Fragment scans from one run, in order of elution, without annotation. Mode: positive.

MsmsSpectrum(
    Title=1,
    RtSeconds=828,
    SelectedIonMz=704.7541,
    peaks={579.217: 5.7, 578.287: 41.8, 577.278: 100.0, 563.502: 5.7, 478.288: 9.1, 477.281: 18.4, 368.211: 7.8, 351.198: 17.6, 350.194: 66.8, 232.128: 9.4}
)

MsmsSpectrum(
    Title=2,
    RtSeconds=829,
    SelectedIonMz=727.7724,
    peaks={684.384: 5.0, 683.317: 33.9, 682.377: 100.0, 555.329: 4.3, 455.232: 4.4, 228.134: 5.3, 210.172: 16.8}
)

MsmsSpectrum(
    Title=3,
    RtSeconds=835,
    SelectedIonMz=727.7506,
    peaks={710.453: 4.1, 684.302: 6.2, 683.343: 38.8, 682.353: 100.0, 555.307: 4.5, 228.139: 7.9, 210.163: 22.3}
)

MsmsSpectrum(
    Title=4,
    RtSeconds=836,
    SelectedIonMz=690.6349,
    peaks={578.236: 26.4, 577.268: 53.1, 571.379: 25.5, 564.279: 38.5, 563.266: 100.0, 477.230: 14.3, 463.237: 19.0, 351.149: 19.7, 350.174: 62.7, 336.162: 28.6}
)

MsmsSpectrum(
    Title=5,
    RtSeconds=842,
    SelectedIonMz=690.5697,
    peaks={578.271: 18.1, 577.231: 59.5, 571.351: 22.6, 564.281: 41.1, 563.286: 100.0, 477.274: 14.1, 463.272: 28.7, 351.213: 24.9, 350.174: 69.2, 336.169: 39.2}
)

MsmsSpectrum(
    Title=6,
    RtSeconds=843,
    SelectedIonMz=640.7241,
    peaks={623.401: 12.2, 622.388: 12.3, 621.231: 9.9, 597.257: 14.2, 596.214: 43.8, 595.225: 100.0, 407.115: 21.9, 284.231: 10.5, 283.259: 72.0, 196.088: 26.4}
)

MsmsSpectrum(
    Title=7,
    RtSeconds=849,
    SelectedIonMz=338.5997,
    peaks={322.307: 16.1, 321.318: 100.0, 304.315: 23.2, 303.323: 84.7, 226.203: 4.7, 219.175: 6.0, 191.116: 5.9, 177.184: 6.6, 163.150: 9.1, 149.179: 7.3}
)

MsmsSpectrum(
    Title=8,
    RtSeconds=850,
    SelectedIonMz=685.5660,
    peaks={683.314: 24.5, 669.366: 47.2, 668.310: 78.1, 666.648: 12.3, 641.287: 34.6, 640.307: 100.0, 228.152: 10.1, 211.117: 17.9, 210.131: 40.2, 196.104: 10.2}
)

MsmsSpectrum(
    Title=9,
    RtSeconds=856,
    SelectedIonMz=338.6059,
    peaks={322.309: 19.0, 321.296: 100.0, 304.310: 16.5, 303.304: 91.3, 240.215: 7.0, 184.202: 6.6, 177.153: 7.3, 163.148: 8.7, 149.131: 12.2, 121.129: 6.8}
)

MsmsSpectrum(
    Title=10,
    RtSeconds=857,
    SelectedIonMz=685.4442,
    peaks={683.371: 18.8, 669.336: 32.1, 668.322: 78.0, 666.657: 8.4, 649.314: 11.9, 641.298: 44.1, 640.295: 100.0, 228.145: 16.7, 210.156: 22.9, 196.109: 7.7}
)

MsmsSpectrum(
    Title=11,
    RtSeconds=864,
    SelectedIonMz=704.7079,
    peaks={579.349: 5.8, 578.251: 38.2, 577.271: 100.0, 478.263: 7.2, 477.241: 21.8, 368.204: 8.5, 351.152: 15.7, 350.178: 59.0, 232.139: 8.0}
)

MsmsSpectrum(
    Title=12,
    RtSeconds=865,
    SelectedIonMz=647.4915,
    peaks={645.309: 100.0, 592.347: 4.8, 591.363: 8.8, 464.286: 5.2, 463.312: 6.3, 442.263: 7.0, 441.271: 16.9, 385.195: 6.1}
)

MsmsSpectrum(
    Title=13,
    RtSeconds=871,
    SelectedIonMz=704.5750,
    peaks={578.258: 48.4, 577.256: 100.0, 477.268: 22.0, 445.053: 15.8, 430.048: 8.5, 429.028: 15.0, 368.197: 13.3, 351.184: 18.4, 350.183: 62.2, 232.132: 13.7}
)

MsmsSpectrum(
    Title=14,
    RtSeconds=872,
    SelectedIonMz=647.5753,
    peaks={645.348: 12.1, 514.292: 16.6, 513.256: 100.0, 441.294: 47.7, 420.098: 21.9, 419.138: 59.9, 385.203: 18.8, 285.038: 13.4, 263.243: 8.3, 263.060: 12.5}
)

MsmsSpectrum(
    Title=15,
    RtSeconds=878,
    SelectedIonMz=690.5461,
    peaks={578.248: 15.2, 577.270: 52.8, 564.261: 29.1, 563.240: 100.0, 477.312: 8.1, 463.252: 27.8, 351.202: 17.2, 350.175: 79.1, 336.184: 24.7, 232.109: 11.7}
)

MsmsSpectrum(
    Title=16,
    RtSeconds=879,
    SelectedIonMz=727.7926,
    peaks={684.335: 4.9, 683.317: 37.3, 682.359: 100.0, 555.309: 4.6, 455.284: 4.1, 228.116: 6.7, 210.154: 16.2}
)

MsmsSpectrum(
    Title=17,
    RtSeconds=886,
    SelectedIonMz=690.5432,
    peaks={578.314: 17.8, 577.283: 55.2, 564.254: 35.7, 563.285: 100.0, 477.285: 14.4, 463.265: 23.7, 351.202: 15.8, 350.180: 69.4, 336.181: 28.6, 232.115: 9.7}
)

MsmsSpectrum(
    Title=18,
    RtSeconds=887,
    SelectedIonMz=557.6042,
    peaks={541.237: 23.7, 540.398: 46.2, 539.440: 48.7, 539.207: 18.3, 538.519: 63.4, 513.347: 31.4, 432.243: 17.7, 431.243: 100.0, 427.328: 17.6, 371.172: 68.0}
)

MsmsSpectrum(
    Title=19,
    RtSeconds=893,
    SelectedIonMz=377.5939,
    peaks={293.163: 15.6, 253.142: 44.1, 251.147: 16.9, 211.132: 11.7, 199.134: 11.9, 197.129: 40.0, 185.090: 19.3, 171.127: 100.0, 159.147: 94.5, 157.147: 61.1}
)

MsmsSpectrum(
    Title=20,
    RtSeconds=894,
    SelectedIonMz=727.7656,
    peaks={684.313: 7.5, 683.306: 33.3, 682.339: 100.0, 681.544: 4.4, 555.343: 5.8, 447.273: 4.1, 228.143: 8.7, 210.152: 21.4}
)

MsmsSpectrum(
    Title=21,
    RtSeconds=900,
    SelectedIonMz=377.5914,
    peaks={293.184: 55.8, 253.163: 37.1, 252.162: 20.0, 251.169: 45.9, 199.125: 19.2, 197.114: 34.0, 171.123: 100.0, 160.125: 22.7, 159.118: 78.9, 157.115: 60.0}
)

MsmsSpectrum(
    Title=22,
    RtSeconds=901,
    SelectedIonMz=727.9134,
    peaks={684.345: 7.2, 683.287: 37.3, 682.346: 100.0, 228.164: 5.7, 210.172: 19.3}
)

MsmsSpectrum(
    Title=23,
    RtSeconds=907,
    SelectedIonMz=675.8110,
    peaks={657.314: 35.8, 563.307: 93.8, 550.295: 32.0, 549.258: 58.6, 542.363: 32.7, 541.263: 88.7, 419.126: 52.3, 389.133: 62.7, 350.191: 47.1, 336.097: 100.0}
)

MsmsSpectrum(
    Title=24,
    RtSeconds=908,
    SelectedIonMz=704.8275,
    peaks={579.258: 8.7, 578.273: 40.7, 577.287: 100.0, 478.294: 11.8, 477.292: 19.3, 368.197: 11.9, 351.182: 16.3, 350.194: 63.2, 232.158: 11.3}
)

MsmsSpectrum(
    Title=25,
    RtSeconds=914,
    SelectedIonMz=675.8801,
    peaks={671.389: 31.3, 655.411: 28.1, 654.385: 30.6, 563.248: 74.8, 549.279: 39.1, 542.301: 32.9, 541.317: 100.0, 419.184: 72.4, 336.147: 49.4, 263.133: 26.8}
)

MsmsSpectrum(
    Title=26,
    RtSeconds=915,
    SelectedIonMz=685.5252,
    peaks={683.412: 21.9, 679.337: 18.2, 678.400: 16.9, 678.209: 18.3, 677.344: 18.4, 669.371: 19.5, 668.323: 71.6, 641.234: 30.9, 640.307: 100.0, 210.145: 24.0}
)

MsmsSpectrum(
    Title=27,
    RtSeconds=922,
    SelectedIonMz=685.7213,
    peaks={683.459: 14.2, 669.250: 25.8, 668.329: 100.0, 642.356: 16.6, 641.379: 15.7, 640.870: 28.2, 640.310: 64.8, 629.116: 15.3, 612.116: 16.4, 552.689: 36.1}
)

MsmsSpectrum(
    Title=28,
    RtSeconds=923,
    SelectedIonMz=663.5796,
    peaks={608.277: 42.2, 607.315: 100.0, 552.276: 26.3, 551.309: 60.2, 496.271: 6.0, 495.268: 13.4}
)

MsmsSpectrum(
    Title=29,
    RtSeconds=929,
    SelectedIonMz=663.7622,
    peaks={609.303: 5.4, 608.302: 34.8, 607.323: 100.0, 553.312: 4.1, 552.264: 22.1, 551.260: 60.6, 495.222: 14.3}
)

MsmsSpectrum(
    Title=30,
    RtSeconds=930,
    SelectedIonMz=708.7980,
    peaks={665.339: 6.4, 664.378: 46.7, 663.397: 100.0, 608.338: 11.1, 607.311: 21.1}
)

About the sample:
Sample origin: Fungi
Instrument: amaZon X
Study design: Crude extracts of many fungal strains isolated from plant root endosphere were profiled by UPLC-ESI-MS/MS for chemotaxonomy. Each run is a different strain in pure culture.
Preparation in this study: Crude extracts of fungal strains in pure culture analysed by UPLC-ESI-MS/MS on an amaZon X ion trap.
Method: UPLC-ESI-MS/MS, amaZon X
Setting: root endosphere isolate
Material: crude extract of pure fungal culture
Data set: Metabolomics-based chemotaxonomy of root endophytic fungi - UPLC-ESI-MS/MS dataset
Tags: Endophytes, Fungi
